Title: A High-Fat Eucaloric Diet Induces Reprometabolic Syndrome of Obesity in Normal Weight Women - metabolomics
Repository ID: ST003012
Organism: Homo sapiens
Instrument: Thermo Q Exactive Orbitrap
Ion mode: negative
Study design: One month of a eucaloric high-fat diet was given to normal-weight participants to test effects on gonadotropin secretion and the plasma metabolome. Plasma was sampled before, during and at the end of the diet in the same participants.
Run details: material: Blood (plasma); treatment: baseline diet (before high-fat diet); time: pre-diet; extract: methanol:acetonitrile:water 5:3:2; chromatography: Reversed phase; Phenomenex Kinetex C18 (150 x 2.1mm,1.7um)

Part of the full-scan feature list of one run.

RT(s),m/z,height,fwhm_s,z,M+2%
207,76.986,8.8e4,14,-,-
207,139.061,7.8e4,5,-,-
208,351.252,1.1e5,3,-,-
209,567.536,3.0e5,2,-,-
209,379.252,2.9e5,3,-,-
209,96.008,2.7e5,60,-,-
209,215.068,2.5e5,19,-,-
209,93.019,1.9e5,4,-,-
209,114.008,1.8e5,21,-,-
209,112.050,1.4e5,7,-,-
209,141.029,1.3e5,12,-,-
209,284.127,1.3e5,18,-,-
209,309.122,1.2e5,20,-,-
209,106.050,1.2e5,3,-,-
209,100.003,1.0e5,13,-,-
209,742.540,1.0e5,5,-,-
209,294.111,9.9e4,4,-,-
209,190.061,9.9e4,16,-,-
209,365.266,8.6e4,3,-,-
209,192.088,8.2e4,11,-,-
209,209.083,7.7e4,1,-,-
209,227.068,2.3e5,37,-,-
209,72.992,1.6e5,39,-,-
209,106.028,1.2e5,16,-,-
209,112.014,1.1e5,28,-,-
209,121.022,1.1e5,7,-,-
209,213.097,8.6e4,8,-,-
209,228.108,8.1e4,5,-,-
209,194.046,8.1e4,3,-,-
209,151.070,7.8e4,3,-,-
209,189.097,7.7e4,3,-,-
209,98.035,3.4e5,23,-,-
209,85.003,3.1e5,37,-,-
209,132.030,2.1e5,4,-,-
209,119.048,2.0e5,28,-,-
209,109.014,8.9e4,8,-,-
209,162.049,6.3e4,2,-,-
210,309.280,2.6e5,3,-,-
210,116.934,1.2e5,2,-,-
210,199.037,8.7e4,4,-,-
210,188.021,8.0e4,3,-,-
211,176.021,1.1e5,6,-,-
211,166.025,9.8e4,3,-,-
211,285.083,9.4e4,4,-,-
211,137.071,6.9e4,3,-,-
211,403.325,8.4e4,3,-,-
212,765.527,9.4e4,11,-,-
212,377.300,7.1e4,2,-,-
212,142.015,2.8e5,5,-,-
212,168.031,2.5e5,12,-,-
212,167.035,2.1e5,13,-,-
212,128.009,1.2e5,13,-,-
212,174.030,1.0e5,4,-,-
213,129.032,9.5e4,6,-,-
213,84.021,7.8e4,2,-,-
213,789.528,1.1e5,5,-,-
213,281.249,8.5e4,3,-,-
213,768.546,8.2e4,4,-,-
214,204.052,2.2e5,13,-,-
214,238.110,1.1e5,2,-,-
214,346.154,1.0e5,7,-,-
214,150.049,9.6e4,2,-,-
214,359.149,9.4e4,6,-,-
214,176.065,9.2e4,9,-,-
214,292.107,9.2e4,4,-,-
214,246.099,7.8e4,5,-,-
214,153.029,7.1e4,4,-,-
214,175.025,2.8e5,13,-,-
214,185.046,2.7e5,20,-,-
214,189.041,1.9e5,14,-,-
214,108.032,1.8e5,36,-,-
214,229.048,1.3e5,15,-,-
214,159.041,8.7e4,7,-,-
214,266.080,8.1e4,4,-,-
214,308.138,7.6e4,3,-,-
215,213.053,2.9e5,12,-,-
215,144.043,2.4e5,21,-,-
215,144.030,2.0e5,13,-,-
215,121.003,1.8e5,22,-,-
215,157.015,1.7e5,17,-,-
215,187.025,1.1e5,12,-,-
215,125.017,1.0e5,6,-,-
215,160.038,9.0e4,4,-,-
215,252.064,8.1e4,3,-,-
215,177.041,2.8e5,13,-,-
215,160.025,2.4e5,17,-,-
215,148.014,2.3e5,12,-,-
215,128.024,1.5e5,21,-,-
215,225.053,1.5e5,13,-,-
215,154.025,1.3e5,9,-,-
215,124.998,1.2e5,14,-,-
215,96.044,9.3e4,2,-,-
215,256.132,8.9e4,7,-,-
215,334.154,8.4e4,8,-,-
215,217.048,8.4e4,2,-,-
216,84.021,8.1e4,3,-,-
216,371.149,7.5e4,2,-,-
216,253.096,2.7e5,13,-,-
216,212.057,2.1e5,13,-,-
216,183.042,1.7e5,13,-,-
216,262.085,1.6e5,32,-,-
216,236.069,1.5e5,19,-,-
216,201.052,1.3e5,15,-,-
216,152.009,1.3e5,11,-,-
216,215.093,1.1e5,12,-,-
216,166.025,1.1e5,4,-,-
216,185.065,1.7e5,28,-,-
216,195.042,1.4e5,13,-,-
216,221.058,1.3e5,26,-,-
216,238.092,1.2e5,8,-,-
216,139.014,1.2e5,18,-,-
217,106.051,1.1e5,6,-,-
217,250.085,3.0e5,39,-,-
217,181.051,2.9e5,30,-,-
217,205.966,2.8e5,6,-,-
217,182.950,2.8e5,14,-,-
217,212.069,2.7e5,13,-,-
217,235.074,2.4e5,27,-,-
217,265.096,2.0e5,16,-,-
217,106.069,1.9e5,22,-,-
217,277.096,1.8e5,14,-,-
217,294.111,1.4e5,13,-,-
217,206.068,1.2e5,13,-,-
217,211.081,1.1e5,3,-,-
217,246.100,1.0e5,2,-,-
217,323.138,9.7e4,3,-,-
217,295.106,9.4e4,5,-,-
217,262.988,9.4e4,10,-,-
217,289.096,9.3e4,7,-,-
217,147.074,8.8e4,8,-,-
217,126.030,1.9e5,14,-,-
217,103.016,1.8e5,11,-,-
217,127.014,1.5e5,31,-,-
217,216.052,1.5e5,20,-,-
217,117.027,1.4e5,39,-,-
217,106.046,1.2e5,22,-,-
217,203.104,1.1e5,13,-,-
217,207.042,8.4e4,3,-,-
218,114.008,2.7e5,8,-,-
218,135.019,2.6e5,31,-,-
218,121.022,1.4e5,11,-,-
218,79.016,1.3e5,8,-,-
218,215.032,1.2e5,10,-,-
218,214.037,9.8e4,10,-,-
218,162.049,9.1e4,2,-,-
218,240.064,8.2e4,8,-,-
218,190.109,1.0e5,4,-,-
219,190.036,3.4e5,11,-,-
219,172.026,3.1e5,12,-,-
219,161.009,2.1e5,10,-,-
219,149.009,2.1e5,13,-,-
219,123.038,1.8e5,21,-,-
219,184.026,1.8e5,12,-,-
219,171.041,1.5e5,20,-,-
219,112.998,1.4e5,37,-,-
219,123.006,1.2e5,7,-,-
219,105.019,1.1e5,43,-,-
219,211.037,1.1e5,2,-,-
219,188.021,1.1e5,12,-,-
219,176.020,1.0e5,5,-,-
219,132.032,9.6e4,5,-,-
219,137.993,8.7e4,3,-,-
219,193.036,8.4e4,9,-,-
219,148.038,6.8e4,4,-,-
219,198.042,2.5e5,11,-,-
219,129.019,1.1e5,19,-,-
219,158.059,9.5e4,2,-,-
219,343.025,8.2e4,3,-,-
219,304.015,6.7e4,3,-,-
219,156.944,2.5e5,8,-,-
219,159.999,2.4e5,4,-,-
219,187.037,1.4e5,13,-,-
219,159.941,9.9e4,19,-,-
219,66.016,9.0e4,9,-,-
219,266.080,6.2e4,2,-,-
220,224.069,1.7e5,38,-,-
220,179.020,1.2e5,12,-,-
220,180.041,1.0e5,18,-,-
220,206.031,9.6e4,9,-,-
220,166.025,9.5e4,5,-,-
220,192.052,8.0e4,3,-,-
220,215.093,7.8e4,3,-,-
220,210.053,6.9e4,3,-,-
220,171.030,2.7e5,13,-,-
220,211.081,8.6e4,2,-,-
220,201.041,8.0e4,5,-,-
220,107.011,3.0e5,11,-,-
220,98.011,2.4e5,4,-,-
220,114.008,2.0e5,5,-,-
220,140.024,1.5e5,13,-,-
220,109.014,1.2e5,9,-,-
220,346.154,1.1e5,3,-,-
220,117.931,1.1e5,19,-,-
220,100.014,1.0e5,4,-,-
220,156.039,1.0e5,3,-,-
220,92.013,6.4e4,2,-,-
220,117.008,6.3e4,2,-,-
221,121.998,3.0e5,13,-,-
221,109.998,1.8e5,6,-,-
221,280.095,1.2e5,22,-,-
